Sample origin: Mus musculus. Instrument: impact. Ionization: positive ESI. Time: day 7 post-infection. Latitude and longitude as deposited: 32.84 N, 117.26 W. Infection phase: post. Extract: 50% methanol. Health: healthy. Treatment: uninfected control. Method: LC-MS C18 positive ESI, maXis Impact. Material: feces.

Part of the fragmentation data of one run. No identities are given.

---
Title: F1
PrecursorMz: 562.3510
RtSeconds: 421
m_z: [89.0651, 117.0963, 131.0745, 165.0940, 175.1368, 201.0999, 230.1199, 259.1424, 288.1616, 327.1804, 353.2483, 385.2211, 491.3020, 515.3240, 517.3163, 526.3405, 526.8445, 527.3420, 527.8497, 542.3250, 559.3204, 562.3531]
ab: [1, 2, 9, 1, 3, 2, 4, 2, 1, 2, 2, 2, 2, 1, 1, 26, 12, 6, 2, 1, 2, 100]

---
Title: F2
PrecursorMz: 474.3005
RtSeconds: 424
m_z: [103.0803, 105.0715, 109.1069, 121.1057, 131.0749, 135.1208, 139.0277, 147.1219, 151.0787, 165.0951, 191.1083, 194.1085, 201.0983, 203.1111, 205.1262, 230.1196, 231.1402, 281.1444, 438.2869, 438.7907, 439.2914, 474.3004]
ab: [3, 3, 4, 5, 4, 4, 4, 6, 5, 19, 4, 4, 4, 6, 5, 6, 4, 3, 26, 21, 6, 100]

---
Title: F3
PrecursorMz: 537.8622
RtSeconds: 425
m_z: [103.0426, 117.0951, 121.1076, 131.0759, 175.1392, 303.1465, 361.1838, 419.2281, 477.2649, 504.3272, 504.8334, 505.3227, 511.3293, 511.8278, 535.3303]
ab: [21, 53, 13, 31, 31, 16, 26, 23, 25, 100, 47, 17, 28, 17, 23]

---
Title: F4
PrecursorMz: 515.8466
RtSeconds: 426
m_z: [117.0961, 131.0778, 135.1206, 151.0792, 233.1777, 313.2025, 317.1592, 375.2019, 389.2518, 443.2334, 482.3177, 482.8204, 489.3227, 489.8370, 491.2915, 513.3286, 514.2602, 514.3033]
ab: [42, 27, 30, 30, 48, 32, 38, 46, 31, 27, 100, 45, 56, 53, 35, 75, 72, 57]

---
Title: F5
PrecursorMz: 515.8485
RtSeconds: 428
m_z: [103.0417, 375.1994, 482.3133, 482.8207, 489.3286, 513.3184, 513.3448, 514.2608, 514.3167]
ab: [34, 50, 100, 59, 45, 86, 93, 31, 56]

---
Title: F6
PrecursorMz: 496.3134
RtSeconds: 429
m_z: [117.0952, 155.0154, 165.0947, 331.1766, 389.2187, 429.2944, 447.2551, 460.3063, 460.8035, 467.3098, 467.8179, 493.2954, 494.3003, 494.3475, 496.3131]
ab: [2, 3, 2, 2, 2, 1, 2, 3, 1, 3, 1, 2, 2, 1, 100]

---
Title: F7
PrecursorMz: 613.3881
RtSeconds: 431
m_z: [87.0503, 103.0802, 131.0745, 132.0767, 189.1136, 230.1187, 247.1535, 259.1431, 288.1606, 357.2351, 548.3455, 549.3605, 577.3747, 577.8773, 578.3765, 578.8741, 610.3569, 611.3657, 613.3857]
ab: [2, 3, 17, 2, 3, 2, 2, 4, 2, 1, 1, 1, 23, 21, 9, 2, 1, 1, 100]

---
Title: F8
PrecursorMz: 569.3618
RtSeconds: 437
m_z: [103.0453, 117.0952, 131.0742, 165.0966, 175.1383, 189.0859, 233.1809, 255.1574, 259.1407, 303.1479, 313.1983, 361.1847, 419.2206, 477.2691, 533.3478, 533.8527, 534.3564, 535.2986, 540.3610, 540.8591, 541.3557, 569.3611]
ab: [1, 3, 2, 1, 1, 1, 1, 1, 1, 1, 1, 1, 1, 1, 5, 2, 1, 1, 2, 1, 1, 100]

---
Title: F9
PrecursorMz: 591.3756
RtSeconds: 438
m_z: [87.0507, 103.0429, 103.0783, 117.0952, 131.0763, 151.0770, 175.1357, 191.1109, 259.1417, 289.1321, 405.2163, 555.3631, 555.8670, 556.3688, 562.3687, 562.8763, 563.3660, 566.3306, 579.3378, 589.3257, 589.4050, 591.3743]
ab: [2, 1, 1, 3, 3, 3, 1, 2, 1, 1, 2, 5, 4, 1, 3, 2, 1, 1, 2, 1, 3, 100]

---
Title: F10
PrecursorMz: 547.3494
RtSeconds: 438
m_z: [103.0424, 117.0953, 131.0751, 175.1367, 233.1768, 236.0773, 313.2010, 317.1590, 375.2047, 433.2396, 434.2356, 461.2634, 505.3223, 511.3383, 511.8407, 512.3319, 518.3452, 518.8491, 523.3305, 544.3654, 545.3357, 547.3481]
ab: [1, 2, 1, 2, 1, 1, 1, 1, 2, 1, 1, 1, 2, 4, 3, 1, 2, 1, 1, 1, 1, 100]

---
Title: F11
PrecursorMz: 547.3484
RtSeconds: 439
m_z: [87.0507, 99.0863, 103.0434, 117.0970, 131.0754, 175.1372, 233.1745, 236.0758, 317.1569, 375.2012, 433.2462, 491.2823, 505.3237, 511.3326, 511.8434, 512.3343, 518.3455, 518.8418, 523.3348, 545.3444, 545.3699, 547.3483]
ab: [1, 1, 1, 2, 2, 1, 1, 1, 1, 2, 2, 1, 2, 5, 2, 1, 2, 2, 1, 1, 1, 100]

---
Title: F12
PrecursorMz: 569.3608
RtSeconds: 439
m_z: [59.0559, 81.0394, 103.0443, 117.0958, 131.0731, 142.9409, 157.1285, 165.0962, 175.1376, 233.1689, 255.1603, 361.1821, 419.2298, 477.2742, 533.3500, 533.8528, 534.3712, 535.3090, 540.3608, 540.8638, 541.3572, 569.3614]
ab: [1, 1, 1, 2, 2, 1, 1, 2, 2, 1, 1, 1, 1, 1, 3, 2, 1, 1, 3, 1, 1, 100]

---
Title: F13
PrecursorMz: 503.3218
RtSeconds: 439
m_z: [117.0733, 122.0324, 131.0756, 174.0964, 192.0489, 201.1005, 230.1199, 259.1386, 447.2902, 467.3094, 467.8140, 468.3151, 468.8154, 477.3292, 487.3033, 500.3440, 501.3585, 503.3218]
ab: [2, 4, 6, 2, 2, 4, 2, 2, 2, 38, 23, 7, 3, 2, 2, 5, 8, 100]

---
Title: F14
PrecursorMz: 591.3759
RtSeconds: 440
m_z: [103.0443, 116.0761, 117.0961, 131.0739, 148.0089, 151.0799, 175.1309, 233.1761, 347.1713, 405.2098, 463.2554, 521.2901, 537.2543, 555.3653, 555.8653, 562.3182, 562.3723, 562.8743, 579.3370, 588.5548, 589.3573, 591.3747]
ab: [1, 1, 4, 2, 1, 3, 1, 2, 1, 1, 1, 1, 1, 7, 2, 1, 3, 1, 2, 1, 2, 100]

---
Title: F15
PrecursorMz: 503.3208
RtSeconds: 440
m_z: [122.0293, 131.0751, 174.0969, 201.1056, 230.1209, 259.1458, 322.8724, 331.2155, 467.3107, 467.8131, 468.3166, 468.8143, 477.3275, 483.3480, 500.3544, 500.3811, 501.3557, 503.3214]
ab: [5, 6, 2, 2, 3, 3, 2, 2, 42, 33, 9, 2, 3, 2, 4, 4, 18, 100]

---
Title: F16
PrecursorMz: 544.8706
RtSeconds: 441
m_z: [103.0447, 108.0934, 117.0963, 131.0758, 157.1081, 175.1442, 236.0728, 289.1385, 317.1613, 375.1998, 389.2527, 433.2448, 451.4932, 491.2870, 505.3249, 511.3370, 518.3462, 518.8399, 519.3363, 523.3323, 543.3345]
ab: [62, 28, 65, 27, 28, 26, 29, 27, 53, 58, 29, 31, 27, 53, 57, 100, 80, 36, 31, 38, 48]

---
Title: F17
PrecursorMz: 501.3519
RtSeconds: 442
m_z: [117.0984, 122.0308, 131.0761, 133.1037, 201.0985, 230.1227, 467.3133, 467.8095, 468.3148, 498.3240, 499.3358, 499.3754, 501.3559]
ab: [2, 2, 2, 2, 4, 3, 26, 15, 3, 4, 11, 11, 100]

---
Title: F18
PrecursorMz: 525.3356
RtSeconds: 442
m_z: [117.0958, 142.9433, 165.0910, 175.1338, 184.0729, 331.1730, 383.1869, 389.2157, 489.3258, 489.8306, 496.3330, 496.8347, 497.3273, 505.3381, 523.3230, 525.3349]
ab: [1, 2, 1, 2, 2, 2, 2, 2, 3, 3, 6, 2, 2, 2, 1, 100]

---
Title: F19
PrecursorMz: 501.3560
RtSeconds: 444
m_z: [119.0886, 131.0771, 467.3111, 467.8144, 468.3121, 498.3281, 498.3657, 499.3728, 501.3566]
ab: [2, 2, 16, 7, 4, 3, 2, 12, 100]

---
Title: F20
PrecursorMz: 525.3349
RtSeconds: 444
m_z: [95.0915, 115.0786, 117.0930, 121.1108, 142.9422, 184.0773, 313.1974, 331.1707, 341.3033, 389.2144, 390.2147, 445.2591, 489.3271, 489.8304, 496.3328, 496.8299, 505.3014, 523.3462, 525.3343]
ab: [1, 1, 1, 1, 1, 2, 1, 1, 1, 2, 1, 1, 2, 1, 3, 2, 2, 1, 100]

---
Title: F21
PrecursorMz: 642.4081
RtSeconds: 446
m_z: [103.0803, 117.0942, 131.0746, 133.1018, 154.9420, 165.0952, 166.0981, 175.1347, 189.1152, 199.0241, 279.2326, 346.2757, 469.3656, 470.3697, 539.2653, 557.2745, 606.3978, 606.8957, 607.4076, 640.4017, 642.4078]
ab: [4, 2, 7, 1, 2, 19, 1, 4, 1, 1, 2, 1, 32, 5, 2, 1, 9, 9, 4, 1, 100]

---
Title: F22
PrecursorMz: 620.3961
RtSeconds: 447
m_z: [99.0832, 103.0807, 117.0949, 131.0737, 165.0966, 175.1386, 189.1185, 201.0977, 230.1213, 233.1760, 277.2191, 371.2069, 539.9979, 584.3831, 584.4495, 584.8870, 585.3826, 591.3999, 617.3558, 617.4427, 620.3939]
ab: [1, 2, 2, 11, 2, 4, 1, 1, 2, 1, 1, 1, 2, 13, 1, 11, 5, 1, 2, 2, 100]

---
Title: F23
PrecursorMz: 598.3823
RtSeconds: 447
m_z: [103.0794, 109.1037, 115.0808, 117.0963, 131.0744, 189.1122, 255.1641, 259.1424, 403.2284, 403.3609, 519.3248, 562.3699, 562.8680, 563.3785, 563.8743, 595.3669, 598.3817]
ab: [2, 1, 1, 3, 8, 1, 1, 1, 1, 1, 1, 14, 8, 5, 1, 1, 100]

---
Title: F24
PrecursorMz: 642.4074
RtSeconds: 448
m_z: [99.0863, 103.0408, 103.0806, 117.0960, 131.0746, 165.0941, 175.1380, 186.1280, 199.0236, 233.1766, 333.1631, 391.1872, 469.3658, 470.3696, 557.2877, 606.3954, 606.8918, 607.3934, 613.4120, 613.9127, 623.3669, 642.4075]
ab: [1, 1, 2, 3, 6, 8, 3, 1, 2, 2, 1, 1, 13, 3, 1, 8, 4, 2, 1, 1, 1, 100]

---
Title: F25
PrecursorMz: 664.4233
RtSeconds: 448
m_z: [99.0830, 117.0943, 131.0714, 175.1380, 233.1747, 319.1385, 487.3235, 628.4083, 628.9122, 629.4107, 635.4185, 635.9203, 661.4573, 662.4590, 664.4209]
ab: [1, 3, 2, 1, 2, 2, 1, 4, 5, 2, 3, 2, 3, 3, 100]

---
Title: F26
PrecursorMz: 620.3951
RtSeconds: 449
m_z: [87.0497, 103.0442, 117.0962, 131.0745, 165.0957, 175.1365, 255.1614, 289.1377, 347.1716, 371.2439, 405.2065, 463.2583, 521.2924, 558.0140, 584.3832, 584.8837, 585.3821, 591.3901, 591.8927, 617.3992, 618.3917, 620.3940]
ab: [1, 1, 3, 3, 2, 4, 1, 1, 1, 1, 1, 1, 1, 1, 6, 3, 1, 1, 2, 2, 1, 100]

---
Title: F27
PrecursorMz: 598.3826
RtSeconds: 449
m_z: [103.0425, 117.0953, 131.0750, 157.1049, 175.1360, 291.2183, 313.2016, 361.1847, 403.3602, 419.2280, 462.2690, 477.2596, 535.2979, 562.3683, 562.8672, 563.3675, 563.8651, 569.3781, 569.8766, 593.3593, 595.3476, 598.3810]
ab: [1, 2, 2, 1, 2, 1, 1, 1, 1, 1, 1, 1, 1, 5, 3, 1, 1, 3, 2, 1, 1, 100]

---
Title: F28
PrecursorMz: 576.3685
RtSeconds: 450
m_z: [87.0472, 103.0436, 103.0802, 108.0910, 117.0951, 131.0726, 175.1356, 259.1226, 291.2281, 313.2018, 317.1551, 443.2657, 540.3622, 540.8604, 541.3634, 547.3645, 547.8721, 573.3334, 573.3693, 574.3641, 576.3680]
ab: [1, 1, 1, 1, 3, 1, 3, 1, 1, 1, 1, 1, 5, 4, 2, 3, 1, 1, 2, 1, 100]

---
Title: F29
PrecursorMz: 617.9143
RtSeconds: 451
m_z: [115.0776, 117.0958, 131.0743, 157.1073, 157.1265, 175.1353, 176.1388, 194.1042, 233.1793, 331.2082, 347.1650, 371.2434, 463.2524, 521.2953, 579.3346, 584.3859, 584.8793, 585.3812, 591.3925, 614.4063, 614.9108, 616.3391]
ab: [34, 100, 71, 33, 37, 100, 37, 33, 83, 46, 34, 46, 47, 53, 62, 93, 55, 49, 72, 92, 81, 65]

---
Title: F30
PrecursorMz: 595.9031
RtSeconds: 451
m_z: [87.0490, 103.0452, 117.0942, 131.0743, 175.1355, 233.1793, 303.1404, 331.2099, 361.1855, 389.2539, 419.2313, 429.2813, 447.2975, 477.2726, 535.3080, 562.3724, 562.8668, 569.3754, 569.8755, 570.3807, 592.8885, 593.3490]
ab: [23, 35, 100, 61, 69, 44, 28, 21, 34, 21, 34, 18, 17, 30, 18, 85, 40, 54, 40, 20, 22, 34]

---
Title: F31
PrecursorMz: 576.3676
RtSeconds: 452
m_z: [87.0475, 99.0853, 103.0452, 108.0880, 117.0953, 131.0753, 157.1264, 175.1392, 233.1755, 255.1567, 375.2018, 429.2840, 433.2419, 491.2863, 540.3591, 540.8583, 541.3635, 547.3683, 547.8659, 548.3673, 549.3239, 576.3679]
ab: [1, 1, 1, 1, 3, 1, 1, 2, 1, 1, 2, 1, 2, 1, 2, 2, 1, 3, 1, 1, 1, 100]

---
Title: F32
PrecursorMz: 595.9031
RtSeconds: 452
m_z: [87.0499, 103.0428, 115.0787, 117.0951, 131.0745, 175.1360, 205.1111, 233.1785, 303.1442, 313.2001, 331.2118, 361.1843, 371.2326, 419.2217, 477.2651, 562.3738, 562.8709, 569.3838, 569.8755, 592.3838, 593.3498, 594.3550]
ab: [14, 36, 16, 100, 23, 84, 14, 39, 29, 24, 23, 34, 15, 40, 31, 45, 28, 51, 28, 21, 37, 33]

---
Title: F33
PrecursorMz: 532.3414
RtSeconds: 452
m_z: [103.0814, 117.0947, 131.0745, 201.0977, 259.1430, 313.1994, 371.2361, 496.2557, 496.3300, 496.8326, 497.3340, 529.3432, 532.3406]
ab: [2, 3, 8, 2, 2, 2, 2, 2, 42, 23, 11, 1, 100]

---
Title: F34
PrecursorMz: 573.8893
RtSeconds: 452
m_z: [99.0855, 101.1007, 103.0447, 115.0786, 117.0953, 118.0993, 131.0758, 175.1364, 186.1289, 233.1780, 313.2075, 375.2025, 389.2512, 433.2423, 491.2822, 540.3592, 540.8571, 547.3639, 547.8699, 549.3253, 563.3762, 572.3369]
ab: [28, 22, 44, 23, 66, 24, 45, 100, 23, 37, 28, 55, 22, 54, 33, 79, 43, 75, 54, 45, 26, 37]

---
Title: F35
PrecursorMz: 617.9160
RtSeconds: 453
m_z: [103.0431, 115.0818, 117.0940, 131.0730, 175.1371, 233.1767, 371.2472, 389.2578, 405.2074, 463.2570, 557.3557, 557.7011, 579.3305, 584.3810, 584.8363, 584.8951, 585.3893, 591.3922, 614.4063, 614.9040, 615.3677, 615.3973]
ab: [58, 25, 100, 37, 57, 30, 25, 22, 35, 29, 40, 33, 38, 64, 33, 26, 23, 64, 86, 66, 22, 25]

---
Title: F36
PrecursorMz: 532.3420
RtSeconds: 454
m_z: [117.0957, 131.0735, 230.1221, 259.1417, 467.3105, 496.3343, 496.8311, 497.3343, 529.3541, 532.3419]
ab: [3, 6, 3, 2, 2, 42, 22, 8, 2, 100]

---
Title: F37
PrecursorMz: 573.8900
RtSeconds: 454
m_z: [99.0848, 103.0436, 115.0780, 117.0946, 131.0740, 157.1238, 175.1367, 233.1791, 255.1581, 313.1983, 375.1972, 389.2535, 433.2449, 434.2437, 491.2803, 540.3568, 547.3668, 547.8637, 549.3395, 550.3241, 570.3716, 572.3406]
ab: [36, 56, 28, 71, 57, 33, 78, 52, 37, 39, 55, 34, 51, 24, 46, 54, 100, 39, 31, 25, 30, 26]

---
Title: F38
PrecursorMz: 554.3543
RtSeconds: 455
m_z: [87.0508, 115.0803, 117.0946, 131.0739, 389.2190, 505.2987, 518.3475, 518.8471, 525.3495, 525.8556, 552.0171, 554.3553]
ab: [2, 1, 3, 2, 2, 1, 2, 2, 4, 2, 1, 100]

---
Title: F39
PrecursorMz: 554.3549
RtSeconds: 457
m_z: [87.0480, 95.0927, 117.0595, 117.0946, 157.1264, 175.1344, 313.1993, 331.1754, 332.1821, 389.2169, 389.2674, 447.2601, 505.2991, 519.3300, 525.3564, 525.8552, 526.3521, 554.3554]
ab: [1, 1, 1, 4, 1, 2, 1, 1, 1, 2, 1, 2, 2, 1, 6, 3, 2, 100]

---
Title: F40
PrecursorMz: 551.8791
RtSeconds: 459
m_z: [99.0861, 117.0951, 131.0755, 255.1608, 331.2173, 389.2143, 447.2557, 448.2613, 506.3021, 518.3425, 525.3533, 525.8523]
ab: [35, 90, 30, 28, 43, 50, 60, 33, 34, 40, 100, 51]

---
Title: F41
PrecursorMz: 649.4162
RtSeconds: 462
m_z: [99.0867, 103.0433, 108.0915, 117.0957, 131.0755, 175.1356, 186.1255, 233.1777, 313.2015, 371.2386, 463.2542, 521.2945, 579.3339, 613.4086, 613.9066, 614.4119, 620.4126, 620.9131, 637.3760, 647.3778, 647.4384, 649.4152]
ab: [1, 2, 1, 4, 1, 2, 1, 2, 1, 1, 2, 1, 2, 3, 2, 1, 2, 2, 2, 1, 1, 100]

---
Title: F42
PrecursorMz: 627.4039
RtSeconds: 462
m_z: [103.0445, 117.0953, 131.0726, 137.1102, 175.1358, 186.1267, 233.1786, 255.1610, 291.2138, 303.1440, 313.2036, 361.1857, 477.2696, 535.3053, 591.3875, 591.8969, 592.3881, 593.3575, 598.4035, 598.8962, 599.3982, 627.4031]
ab: [1, 4, 2, 1, 2, 1, 1, 1, 1, 1, 1, 1, 1, 1, 3, 2, 1, 1, 2, 1, 1, 100]

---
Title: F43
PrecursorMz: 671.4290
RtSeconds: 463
m_z: [87.0492, 99.0844, 103.0427, 117.0955, 131.0770, 133.0910, 157.1088, 175.1359, 177.1177, 235.1180, 279.2257, 313.2025, 333.1554, 391.1972, 449.2361, 565.3220, 623.3561, 635.4188, 635.8886, 642.4263, 642.9383, 671.4294]
ab: [1, 1, 1, 4, 2, 1, 2, 4, 1, 1, 1, 1, 1, 1, 1, 1, 1, 2, 1, 2, 1, 100]

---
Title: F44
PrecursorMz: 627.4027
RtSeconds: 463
m_z: [103.0450, 117.0950, 131.0724, 147.0679, 157.1255, 175.1378, 233.1769, 313.1950, 317.1755, 361.1854, 389.2572, 419.2276, 447.2935, 477.2737, 535.3120, 591.3911, 591.8984, 593.3500, 598.4057, 598.9045, 599.4066, 627.4028]
ab: [1, 4, 1, 1, 1, 3, 2, 1, 1, 2, 1, 1, 1, 2, 1, 2, 1, 1, 2, 2, 1, 100]

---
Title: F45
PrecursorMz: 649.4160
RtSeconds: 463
m_z: [103.0457, 117.0951, 131.0754, 175.1358, 186.1286, 233.1763, 313.1983, 347.1667, 389.2479, 405.2118, 463.2573, 471.3771, 521.2991, 579.3347, 613.4022, 620.4155, 620.9211, 637.3725, 638.3853, 646.4782, 647.4164, 649.4158]
ab: [1, 3, 1, 2, 1, 1, 1, 2, 1, 1, 1, 1, 1, 1, 2, 1, 1, 1, 1, 1, 1, 100]

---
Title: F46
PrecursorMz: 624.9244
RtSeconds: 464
m_z: [87.0501, 99.0855, 103.0435, 117.0949, 131.0734, 157.1051, 157.1256, 175.1377, 233.1777, 361.1852, 371.2425, 389.2533, 419.2238, 477.2683, 535.3112, 591.3865, 591.8923, 593.3504, 598.4093, 598.9031, 621.4101, 622.0289]
ab: [21, 21, 38, 100, 31, 28, 26, 63, 26, 33, 20, 25, 32, 34, 28, 34, 24, 41, 37, 34, 38, 88]

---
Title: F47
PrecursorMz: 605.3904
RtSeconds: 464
m_z: [99.0856, 103.0804, 115.0786, 117.0952, 131.0741, 165.0945, 175.1340, 233.1778, 371.2443, 375.2026, 376.1987, 389.2433, 433.2424, 549.3270, 569.3787, 569.8766, 576.3915, 576.8868, 577.3863, 602.3776, 603.3993, 605.3895]
ab: [1, 1, 1, 3, 1, 8, 2, 1, 1, 2, 1, 1, 2, 1, 1, 2, 2, 1, 1, 1, 1, 100]

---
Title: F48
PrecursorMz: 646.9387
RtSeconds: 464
m_z: [87.0499, 103.0456, 117.0950, 131.0774, 157.1086, 175.1363, 233.1777, 289.1324, 347.1745, 389.2531, 405.2147, 471.3827, 521.2935, 579.3331, 613.3977, 620.4155, 620.9205, 621.4195, 637.3828, 643.4325, 643.9290, 645.4185]
ab: [43, 46, 100, 29, 29, 78, 39, 26, 44, 35, 47, 74, 48, 33, 32, 85, 61, 29, 55, 92, 34, 38]

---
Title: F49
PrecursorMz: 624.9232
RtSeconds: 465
m_z: [103.0434, 115.0792, 117.0963, 157.1066, 157.1245, 175.1363, 233.1741, 313.1965, 331.2079, 361.1825, 389.2475, 419.2288, 477.2676, 535.3099, 591.3920, 593.3514, 598.3995, 598.9026, 599.4062, 621.4189, 621.9269, 622.0266]
ab: [37, 18, 72, 24, 25, 69, 18, 19, 21, 22, 26, 44, 33, 34, 23, 32, 37, 20, 19, 51, 19, 100]

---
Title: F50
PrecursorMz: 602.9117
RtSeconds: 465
m_z: [99.0849, 103.0444, 115.0778, 117.0953, 131.0735, 157.1045, 157.1277, 165.0950, 175.1365, 233.1791, 255.1576, 313.1977, 375.2008, 433.2416, 491.2832, 549.3297, 569.3801, 576.3900, 576.8876, 599.3955, 599.9047, 601.3604]
ab: [26, 63, 26, 65, 39, 23, 49, 44, 100, 52, 32, 26, 37, 64, 48, 45, 43, 51, 51, 36, 24, 47]

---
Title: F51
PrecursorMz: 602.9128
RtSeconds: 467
m_z: [81.0368, 87.0507, 99.0852, 103.0443, 117.0953, 165.0951, 175.1377, 233.1777, 375.2007, 389.2535, 433.2388, 447.2955, 491.2825, 492.2932, 549.3309, 550.3309, 569.3802, 569.8759, 576.3940, 576.8861, 599.3999, 601.3635]
ab: [19, 22, 27, 38, 100, 88, 65, 55, 25, 31, 40, 18, 42, 19, 29, 24, 34, 28, 69, 29, 36, 35]

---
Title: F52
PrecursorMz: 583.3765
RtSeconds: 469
m_z: [117.0606, 117.0955, 131.0737, 175.1361, 186.1270, 313.2064, 331.2176, 389.2143, 389.2494, 445.2821, 447.2574, 447.2940, 505.3053, 528.0192, 528.3445, 545.3673, 547.3615, 548.3786, 554.3738, 554.8774, 563.3380, 583.3765]
ab: [1, 4, 2, 2, 1, 1, 1, 1, 1, 1, 1, 1, 1, 1, 1, 1, 2, 1, 4, 3, 1, 100]

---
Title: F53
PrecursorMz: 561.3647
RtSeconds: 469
m_z: [87.0500, 117.0964, 131.0734, 175.1357, 525.3540, 525.7989, 525.8541, 526.3600, 558.0226, 558.3566, 558.6960, 559.0234, 559.3797, 561.3618]
ab: [7, 4, 11, 4, 51, 4, 32, 10, 12, 17, 11, 4, 8, 100]

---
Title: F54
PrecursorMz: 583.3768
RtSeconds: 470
m_z: [99.0860, 117.0582, 117.0955, 131.0743, 142.9434, 175.0927, 175.1373, 233.1772, 256.1691, 331.1712, 389.2211, 447.2547, 505.2987, 506.2985, 547.3660, 554.3765, 554.8738, 555.3805, 563.3392, 583.3760]
ab: [1, 1, 2, 1, 1, 1, 3, 1, 1, 1, 2, 3, 2, 1, 2, 5, 2, 2, 2, 100]

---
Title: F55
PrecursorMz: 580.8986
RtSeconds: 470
m_z: [115.0771, 117.0570, 117.0959, 131.0729, 175.0983, 175.1383, 233.1820, 313.2022, 331.1744, 331.2128, 389.2146, 447.2570, 487.2862, 506.2870, 547.3654, 554.3757, 554.8795, 555.3753, 563.3347, 564.3494, 577.3919, 579.3550]
ab: [24, 24, 52, 33, 23, 48, 26, 35, 23, 30, 36, 32, 22, 18, 24, 100, 83, 18, 20, 18, 29, 35]

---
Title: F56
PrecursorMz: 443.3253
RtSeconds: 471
m_z: [95.0934, 109.1060, 121.1059, 123.1202, 135.1193, 147.1207, 149.1339, 151.0789, 152.0823, 159.1224, 163.1490, 165.0944, 166.1005, 175.1515, 177.0953, 191.1102, 192.1115, 203.1810, 205.1271, 215.1796, 219.1366, 237.1862]
ab: [6, 9, 14, 7, 7, 11, 7, 100, 11, 9, 6, 9, 7, 7, 8, 31, 7, 7, 31, 6, 6, 9]

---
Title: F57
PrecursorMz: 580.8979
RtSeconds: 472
m_z: [81.0350, 115.0800, 117.0583, 117.0952, 131.0741, 175.1363, 233.1414, 233.1752, 313.1762, 331.1745, 389.2189, 390.2246, 447.2609, 505.2934, 547.3630, 554.3755, 554.8757, 563.3455, 577.3857, 579.3700]
ab: [20, 27, 63, 74, 30, 51, 24, 20, 23, 23, 46, 19, 41, 37, 21, 100, 76, 23, 55, 20]

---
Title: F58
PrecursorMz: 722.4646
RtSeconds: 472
m_z: [103.0448, 117.0952, 131.0744, 157.1261, 175.1378, 180.0914, 186.1265, 215.1474, 233.1796, 313.2026, 389.2546, 435.2193, 447.2991, 551.3022, 609.3508, 627.4577, 667.3911, 693.4496, 693.9561, 719.5002, 720.4736, 722.4638]
ab: [2, 5, 1, 2, 6, 1, 2, 1, 3, 2, 2, 2, 2, 1, 2, 1, 2, 2, 1, 3, 1, 100]

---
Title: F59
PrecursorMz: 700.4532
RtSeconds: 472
m_z: [103.0432, 108.0934, 115.0782, 117.0945, 131.0751, 157.1077, 175.1374, 184.0754, 186.1297, 233.1777, 331.2137, 333.1568, 389.2521, 391.1940, 449.2350, 623.3614, 664.4420, 665.4269, 671.4474, 671.9505, 681.4079, 700.4509]
ab: [3, 2, 1, 6, 4, 3, 4, 1, 1, 2, 2, 2, 2, 2, 2, 1, 2, 1, 2, 1, 2, 100]

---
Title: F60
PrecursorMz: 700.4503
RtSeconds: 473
m_z: [99.0877, 103.0437, 117.0945, 131.0735, 157.1074, 158.0800, 175.1374, 186.1278, 233.1773, 331.2084, 333.1541, 389.2554, 391.1966, 447.2976, 507.2813, 623.3670, 664.4323, 664.9465, 671.4597, 671.9474, 681.4051, 700.4508]
ab: [1, 1, 4, 2, 2, 1, 7, 2, 2, 1, 1, 1, 1, 1, 2, 2, 2, 1, 2, 1, 2, 100]
